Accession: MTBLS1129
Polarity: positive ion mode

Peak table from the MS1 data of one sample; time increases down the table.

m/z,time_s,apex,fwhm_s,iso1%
585.688,248,3.0e4,2,-
604.702,248,5.2e4,2,-
710.434,248,5.0e4,3,-
265.166,248,4.5e4,4,-
589.694,248,4.4e4,3,72
892.052,248,4.4e4,2,68
597.877,248,3.5e4,2,-
604.868,248,3.4e4,2,-
603.363,248,3.3e4,1,116
713.840,248,3.1e4,2,-
719.041,248,3.0e4,1,-
711.415,248,2.5e4,2,-
494.302,248,2.4e4,6,-
619.378,248,2.4e4,2,150
723.049,248,6.0e4,2,-
609.554,248,5.9e4,2,-
603.197,248,5.6e4,2,67
598.374,248,5.6e4,2,-
714.441,248,5.6e4,2,-
597.197,248,5.5e4,3,55
726.857,248,5.2e4,2,-
723.445,248,5.2e4,9,-
893.544,248,5.2e4,3,58
904.549,248,5.1e4,2,61
582.356,248,4.7e4,6,-
903.060,248,4.3e4,2,63
592.363,248,4.0e4,2,107
723.248,248,3.5e4,2,-
715.035,248,3.4e4,2,-
133.086,248,3.1e4,7,-
589.528,248,2.8e4,1,101
626.880,248,2.8e4,2,-
603.533,248,2.7e4,1,-
611.870,248,2.7e4,2,174
722.645,248,2.5e4,2,-
899.547,248,2.4e4,3,-
722.850,249,5.4e4,2,-
613.375,249,5.3e4,3,169
731.655,249,5.1e4,2,-
618.207,249,4.9e4,2,-
735.664,249,4.6e4,2,-
904.799,249,4.5e4,2,-
731.856,249,4.0e4,2,-
599.869,249,3.9e4,2,-
614.376,249,3.7e4,2,124
603.052,249,3.6e4,2,-
614.206,249,3.6e4,2,105
597.033,249,3.3e4,2,-
610.855,249,3.0e4,2,-
736.653,249,2.8e4,1,-
611.705,249,4.6e4,2,85
618.037,249,3.8e4,1,-
604.197,249,3.7e4,2,-
914.063,249,3.7e4,2,-
744.466,249,3.7e4,2,-
745.455,249,3.2e4,2,-
534.756,249,3.1e4,2,-
530.757,249,2.4e4,1,-
627.863,249,2.3e4,1,-
752.474,249,5.9e4,3,-
745.263,249,5.7e4,2,-
740.456,249,5.2e4,3,-
754.063,249,4.4e4,2,-
619.208,249,4.4e4,3,81
746.052,249,4.2e4,2,-
926.562,249,4.2e4,2,-
620.564,249,4.2e4,2,-
915.558,249,4.2e4,2,65
537.190,249,3.7e4,2,-
740.656,249,3.7e4,2,-
925.070,249,3.5e4,2,-
749.468,249,3.3e4,2,-
625.712,249,3.3e4,2,91
749.262,249,3.2e4,2,-
628.553,249,2.8e4,2,-
611.540,249,2.3e4,1,-
623.392,250,5.8e4,3,-
627.222,250,5.4e4,2,-
621.713,250,5.1e4,3,-
613.384,250,4.8e4,3,63
753.272,250,4.6e4,2,-
762.869,250,4.6e4,2,-
543.481,250,4.5e4,2,-
543.623,250,4.4e4,2,-
626.383,250,4.2e4,3,113
632.712,250,4.1e4,2,-
550.626,250,4.1e4,2,-
937.565,250,4.1e4,2,60
762.078,250,3.6e4,2,-
937.822,250,3.4e4,2,-
936.077,250,3.4e4,2,82
758.470,250,3.3e4,2,-
542.774,250,3.2e4,1,-
549.071,250,3.2e4,2,-
543.767,250,3.1e4,2,-
544.193,250,3.1e4,2,-
541.046,250,3.1e4,2,-
745.654,250,3.1e4,1,-
538.609,250,3.0e4,2,-
537.048,250,3.0e4,2,-
550.057,250,2.9e4,2,-
537.334,250,2.9e4,2,-
758.066,250,2.8e4,1,-
534.616,250,2.0e4,2,-
947.335,250,6.1e4,2,71
947.588,250,5.9e4,3,-
549.773,250,5.8e4,3,-
639.560,250,5.3e4,2,-
762.271,250,5.2e4,2,-
549.917,250,4.8e4,3,-
649.401,250,4.8e4,3,107
642.726,250,4.8e4,2,80
550.482,250,4.6e4,2,-
771.078,250,4.5e4,2,-
635.227,250,4.1e4,2,120
633.719,250,3.9e4,2,-
642.400,250,3.8e4,2,106
770.083,250,3.8e4,2,-
629.053,250,3.7e4,2,-
641.225,250,3.7e4,2,-
549.627,250,3.6e4,2,-
948.576,250,3.6e4,2,62
550.768,250,3.5e4,1,-
634.558,250,3.4e4,2,-
649.236,250,3.3e4,2,-
770.883,250,3.3e4,2,-
947.083,250,3.1e4,2,-
636.721,250,3.0e4,2,-
754.458,250,3.0e4,2,-
543.335,250,2.7e4,1,-
556.061,250,6.1e4,2,-
770.682,250,6.1e4,3,62
656.908,250,5.6e4,3,-
958.342,250,5.4e4,2,66
556.206,250,5.2e4,2,-
771.474,250,5.2e4,2,48
958.592,250,5.2e4,2,-
649.580,250,5.2e4,2,-
556.774,250,5.1e4,3,-
561.644,250,4.9e4,2,-
645.406,250,4.9e4,2,-
657.087,250,4.7e4,2,-
969.348,250,4.5e4,2,77
563.061,250,4.3e4,3,-
643.727,250,4.1e4,3,-
562.918,250,4.0e4,2,-
559.918,250,4.0e4,2,-
556.346,250,3.8e4,3,-
556.630,250,3.7e4,2,-
560.063,250,3.6e4,2,-
648.725,250,3.4e4,2,-
559.774,250,3.4e4,2,-
959.583,250,3.3e4,2,-
565.641,250,3.2e4,2,-
555.354,250,3.1e4,2,-
555.500,250,2.9e4,2,-
553.072,250,2.7e4,1,-
557.057,250,2.6e4,2,-
557.623,250,2.6e4,2,-
553.915,250,2.5e4,2,-
958.093,250,2.5e4,2,-
562.493,251,6.1e4,2,-
787.891,251,6.1e4,3,-
653.900,251,5.9e4,2,88
569.352,251,5.5e4,3,-
780.080,251,5.2e4,2,-
659.415,251,5.0e4,3,-
780.279,251,4.9e4,2,-
568.082,251,4.9e4,3,-
561.789,251,4.8e4,2,-
779.487,251,4.8e4,2,-
788.291,251,4.8e4,3,-
555.924,251,4.7e4,2,-
650.232,251,4.7e4,3,58
969.600,251,4.6e4,2,-
657.735,251,4.6e4,2,63
780.479,251,4.6e4,3,-
561.932,251,4.2e4,2,-
980.354,251,4.1e4,2,83
553.630,251,4.0e4,2,-
553.772,251,3.9e4,2,-
779.880,251,3.5e4,2,-
788.686,251,3.5e4,2,-
569.207,251,3.4e4,2,-
650.066,251,3.1e4,1,97
555.640,251,3.1e4,2,-
789.283,251,3.0e4,2,-
654.731,251,3.0e4,2,-
779.689,251,2.9e4,2,-
643.221,251,2.9e4,2,-
970.589,251,2.9e4,2,-
778.884,251,2.7e4,2,-
566.349,251,2.7e4,3,-
563.345,251,2.6e4,2,-
655.733,251,2.6e4,2,-
660.086,251,6.0e4,3,-
796.697,251,5.4e4,3,-
567.935,251,5.4e4,2,-
656.742,251,5.4e4,2,52
562.637,251,5.2e4,2,-
664.247,251,5.0e4,2,-
789.084,251,5.0e4,2,-
788.884,251,4.9e4,3,-
568.501,251,4.8e4,3,-
980.604,251,4.7e4,2,60
667.418,251,4.5e4,2,-
797.098,251,4.5e4,2,-
562.207,251,4.5e4,2,-
568.229,251,4.1e4,2,-
571.933,251,4.0e4,2,-
991.362,251,3.7e4,2,85
572.498,251,3.5e4,2,-
797.490,251,3.3e4,2,-
657.572,251,3.3e4,2,-
566.203,251,3.2e4,2,-
578.931,251,3.2e4,2,-
787.689,251,3.1e4,2,-
572.353,251,3.0e4,2,-
664.905,251,3.0e4,2,101
562.780,251,2.9e4,2,-
575.362,251,2.9e4,2,-
797.300,251,2.7e4,2,-
663.238,251,2.7e4,2,-
563.633,251,2.6e4,2,-
569.917,251,2.5e4,1,-
569.067,251,2.5e4,2,-
570.064,251,2.4e4,2,-
565.501,251,2.3e4,1,-
563.913,251,2.2e4,1,-
789.485,251,2.1e4,3,-
970.342,251,2.1e4,1,131
662.235,251,2.0e4,1,-
789.877,251,2.0e4,2,-
980.110,251,1.9e4,1,-
574.786,251,5.9e4,2,-
796.898,251,5.4e4,3,-
575.787,251,5.2e4,2,-
581.506,251,5.1e4,2,-
666.754,251,5.1e4,2,-
574.223,251,4.9e4,2,-
575.640,251,4.8e4,3,-
581.082,251,4.7e4,2,-
574.364,251,4.7e4,2,-
580.512,251,4.6e4,3,-
580.798,251,4.6e4,3,-
674.919,251,4.6e4,3,170
797.690,251,4.4e4,3,-
578.785,251,4.4e4,2,-
805.502,251,4.4e4,3,-
581.789,251,4.3e4,3,-
575.924,251,4.3e4,2,-
674.096,251,4.3e4,2,178
575.215,251,4.2e4,3,-
991.614,251,4.1e4,2,-
806.495,251,3.8e4,2,-
575.500,251,3.8e4,2,-
797.889,251,3.7e4,2,-
806.693,251,3.7e4,2,-
571.785,251,3.6e4,2,-
664.079,251,3.5e4,3,-
805.903,251,3.5e4,2,-
580.943,251,3.3e4,2,-
581.649,251,3.2e4,2,-
574.510,251,3.1e4,3,-
664.737,251,3.0e4,2,100
572.783,251,2.9e4,2,-
574.083,251,2.9e4,2,-
992.852,251,2.8e4,2,-
565.930,251,2.8e4,2,-
992.604,251,2.7e4,2,73
671.415,251,2.5e4,2,126
681.426,251,2.5e4,2,-
590.656,251,2.4e4,2,-
796.499,251,2.3e4,3,-
584.792,251,2.1e4,2,-
679.103,251,2.0e4,2,-
583.788,251,1.9e4,2,-
682.422,252,6.1e4,3,82
586.946,252,5.9e4,2,-
587.797,252,5.6e4,2,-
586.803,252,5.5e4,2,-
581.929,252,5.4e4,2,-
688.934,252,4.8e4,2,95
805.704,252,4.8e4,3,-
593.237,252,4.5e4,2,-
587.091,252,4.4e4,2,-
683.253,252,4.4e4,2,-
582.076,252,4.1e4,2,-
588.362,252,3.9e4,2,-
587.370,252,3.9e4,2,-
814.306,252,3.9e4,2,-
588.219,252,3.9e4,2,-
682.103,252,3.7e4,2,-
590.799,252,3.6e4,2,-
814.506,252,3.5e4,3,-
588.078,252,3.5e4,2,-
678.921,252,3.4e4,3,-
678.754,252,3.4e4,2,-
672.246,252,3.3e4,2,58
815.501,252,3.2e4,2,-
814.708,252,3.1e4,2,-
815.299,252,3.1e4,2,-
574.650,252,2.6e4,2,-
586.659,252,2.6e4,2,-
585.218,252,2.5e4,2,-
591.509,252,2.5e4,2,-
823.514,252,2.4e4,2,-
600.662,252,2.4e4,3,-
588.788,252,2.3e4,2,-
815.700,252,2.2e4,2,-
693.764,252,2.0e4,2,-
814.908,252,1.7e4,2,-
689.104,252,5.9e4,2,-
600.231,252,5.7e4,2,-
689.759,252,5.5e4,2,63
697.095,252,5.2e4,3,65
696.437,252,5.2e4,3,60
606.377,252,4.7e4,3,-
593.097,252,4.5e4,2,-
599.525,252,4.5e4,2,-
696.272,252,4.4e4,3,93
594.650,252,4.2e4,2,-
600.372,252,4.2e4,3,-
594.086,252,4.1e4,2,-
593.657,252,4.0e4,3,-
594.793,252,3.8e4,2,-
689.595,252,3.8e4,2,134
594.509,252,3.7e4,2,-
588.505,252,3.4e4,2,-
823.312,252,3.2e4,2,-
690.758,252,3.2e4,2,-
587.941,252,3.1e4,3,-
592.951,252,3.0e4,2,-
823.114,252,2.8e4,3,-
597.648,252,2.8e4,2,-
597.800,252,2.7e4,2,-
590.945,252,2.7e4,2,-
831.918,252,2.6e4,2,-
688.766,252,2.6e4,2,-
824.104,252,2.5e4,2,-
683.586,252,2.3e4,2,-
596.949,252,2.3e4,2,-
585.074,252,2.2e4,2,-
824.503,252,2.2e4,2,-
595.220,252,1.8e4,2,-
686.753,252,1.7e4,2,-
823.713,252,1.6e4,2,-
600.090,252,5.9e4,2,-
697.265,252,5.1e4,3,44
606.522,252,5.0e4,2,-
605.815,252,4.9e4,3,-
599.950,252,4.5e4,2,-
599.669,252,4.3e4,2,-
605.668,252,4.3e4,2,-
605.958,252,4.3e4,3,-
600.802,252,4.3e4,2,-
600.942,252,4.2e4,2,-
599.379,252,4.2e4,2,-
832.119,252,3.3e4,2,-
599.810,252,3.0e4,2,-
840.925,252,3.0e4,2,-
696.771,252,2.9e4,2,-
606.948,252,2.9e4,2,-
607.231,252,2.9e4,2,-
824.301,252,2.7e4,2,-
697.926,252,2.6e4,2,87
603.944,252,2.6e4,2,-
696.113,252,2.5e4,2,-
704.115,252,2.4e4,2,-
832.910,252,2.4e4,2,-
601.082,252,2.4e4,2,-
833.112,252,2.4e4,2,-
832.317,252,2.4e4,2,67
705.267,252,2.3e4,2,-
841.124,252,2.3e4,2,73
601.644,252,2.0e4,2,-
840.724,252,2.0e4,2,-
841.518,252,2.0e4,2,-
700.935,252,2.0e4,3,-
603.803,252,2.0e4,2,-
597.088,252,1.9e4,2,-
697.600,252,1.8e4,2,117
613.096,252,1.6e4,2,-
832.714,252,1.4e4,2,-
612.809,253,5.2e4,2,-
703.777,253,4.4e4,3,-
606.665,253,4.3e4,3,-
612.668,253,4.2e4,2,-
612.110,253,3.8e4,2,-
703.615,253,3.7e4,1,87
607.087,253,3.4e4,2,-
704.437,253,3.4e4,2,83
606.806,253,3.1e4,2,54
711.118,253,2.9e4,2,-
606.234,253,2.7e4,2,-
704.269,253,2.7e4,3,123
613.517,253,2.6e4,2,-
619.808,253,2.5e4,2,-
613.660,253,2.3e4,2,-
607.372,253,2.3e4,2,-
